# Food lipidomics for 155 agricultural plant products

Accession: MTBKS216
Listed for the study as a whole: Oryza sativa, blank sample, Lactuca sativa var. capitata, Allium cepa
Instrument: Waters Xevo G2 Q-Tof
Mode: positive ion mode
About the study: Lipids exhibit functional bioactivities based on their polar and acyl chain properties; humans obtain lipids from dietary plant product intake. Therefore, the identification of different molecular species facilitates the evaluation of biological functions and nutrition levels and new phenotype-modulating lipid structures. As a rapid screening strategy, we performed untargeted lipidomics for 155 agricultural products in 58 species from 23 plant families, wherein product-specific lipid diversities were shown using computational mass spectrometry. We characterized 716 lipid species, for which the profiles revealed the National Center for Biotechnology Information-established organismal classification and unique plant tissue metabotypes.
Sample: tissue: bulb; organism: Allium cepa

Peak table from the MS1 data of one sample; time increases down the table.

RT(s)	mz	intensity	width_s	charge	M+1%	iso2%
391	758.544	3.1e2	3	-	-	-
391	1225.925	2.9e2	3	-	-	-
391	870.690	7.9e2	3	-	-	-
391	338.338	5.7e2	4	-	-	-
391	774.269	4.3e2	3	-	-	-
391	871.566	4.3e2	2	-	-	-
391	397.380	4.1e2	2	-	-	-
391	241.209	2.6e2	4	-	-	-
391	1009.790	2.5e2	3	-	-	-
391	1081.782	2.4e2	3	-	-	-
391	688.490	8.2e2	3	-	-	-
392	760.559	8.1e2	1	-	-	-
392	714.496	3.5e2	4	-	-	-
392	139.124	3.5e2	2	-	-	-
392	875.654	3.4e2	2	-	-	-
392	712.489	3.0e2	4	-	-	-
392	774.292	2.9e2	2	-	-	-
392	1023.799	2.5e2	3	-	-	-
392	1229.854	2.5e2	3	-	-	-
392	190.961	8.1e2	12	-	-	-
392	1224.915	4.6e2	3	-	-	-
392	207.165	3.3e2	2	-	-	-
392	693.444	3.2e2	3	-	-	-
392	650.320	2.6e2	4	-	-	-
392	759.563	2.4e2	3	-	-	-
392	758.577	5.8e2	6	-	-	-
392	786.608	5.4e2	2	1	53	-
392	871.700	3.6e2	2	-	-	-
392	397.384	7.0e2	2	-	-	-
392	1168.726	3.3e2	2	-	-	-
393	118.088	6.0e2	2	-	-	-
393	649.330	5.5e2	2	-	-	-
393	338.345	5.0e2	4	-	-	-
393	651.341	3.6e2	2	-	-	-
393	241.203	3.2e2	3	-	-	-
393	875.661	2.9e2	2	-	-	-
393	167.035	4.1e2	3	-	-	-
394	857.674	7.2e2	2	1	32	-
394	844.691	4.1e2	2	-	-	-
394	782.562	3.6e2	2	-	-	-
394	118.083	3.5e2	2	-	-	-
394	873.712	9.2e2	3	-	-	-
394	871.712	4.3e2	2	-	-	-
394	718.659	2.9e2	2	-	-	-
394	761.576	4.7e2	2	-	-	-
394	689.504	4.5e2	2	-	-	-
394	130.049	3.0e2	2	-	-	-
394	695.471	2.7e2	2	-	-	-
395	754.739	9.0e2	5	-	-	-
395	111.090	2.5e2	1	-	-	-
395	786.595	4.2e2	1	-	-	-
395	710.482	2.9e2	3	-	-	-
395	427.377	2.7e2	2	-	-	-
395	169.131	2.6e2	6	-	-	-
395	872.634	8.3e2	5	1	50	-
395	760.576	6.4e2	2	-	-	-
395	718.673	6.3e2	3	-	-	-
395	419.323	2.5e2	2	-	-	-
395	782.545	7.1e2	1	-	-	-
395	691.508	3.6e2	3	-	-	-
395	714.507	3.4e2	2	-	-	-
395	139.053	3.0e2	2	-	-	-
396	784.586	8.8e2	5	-	-	-
396	689.487	2.8e2	2	-	-	-
396	338.340	7.2e2	3	-	-	-
396	856.667	5.9e2	3	-	-	-
396	870.702	4.8e2	3	-	-	-
396	718.647	3.7e2	3	-	-	-
396	756.748	2.5e2	1	-	-	-
396	874.646	2.9e2	2	-	-	-
396	872.723	8.4e2	3	-	-	-
396	904.758	3.9e2	2	-	-	-
396	209.088	2.4e2	3	-	-	-
397	241.206	4.7e2	2	-	-	-
397	784.554	3.3e2	1	-	-	-
397	782.582	3.1e2	3	-	-	-
397	861.742	3.3e2	4	-	-	-
397	759.575	2.4e2	3	-	-	-
397	111.117	2.4e2	3	-	-	-
397	171.153	3.4e2	4	-	-	-
397	693.443	3.2e2	1	-	-	-
397	761.592	4.1e2	3	-	-	-
398	690.504	6.5e2	4	-	-	-
398	1174.877	6.5e2	3	-	-	-
398	392.283	6.4e2	1	-	-	-
398	589.510	5.8e2	2	-	-	-
398	171.147	4.0e2	3	-	-	-
398	930.784	3.4e2	3	-	-	-
398	871.710	2.7e2	2	-	-	-
398	860.731	6.9e2	5	-	-	-
398	760.598	6.2e2	4	-	-	-
398	782.564	3.9e2	2	-	-	-
399	910.768	5.7e2	3	-	-	-
399	1175.907	5.3e2	2	-	-	-
399	1180.855	5.1e2	2	1	38	-
399	1011.783	5.0e2	2	-	-	-
399	844.684	3.3e2	2	-	-	-
399	279.163	6.3e2	1	-	-	-
399	871.585	2.8e2	2	-	-	-
399	910.748	6.3e2	2	1	52	-
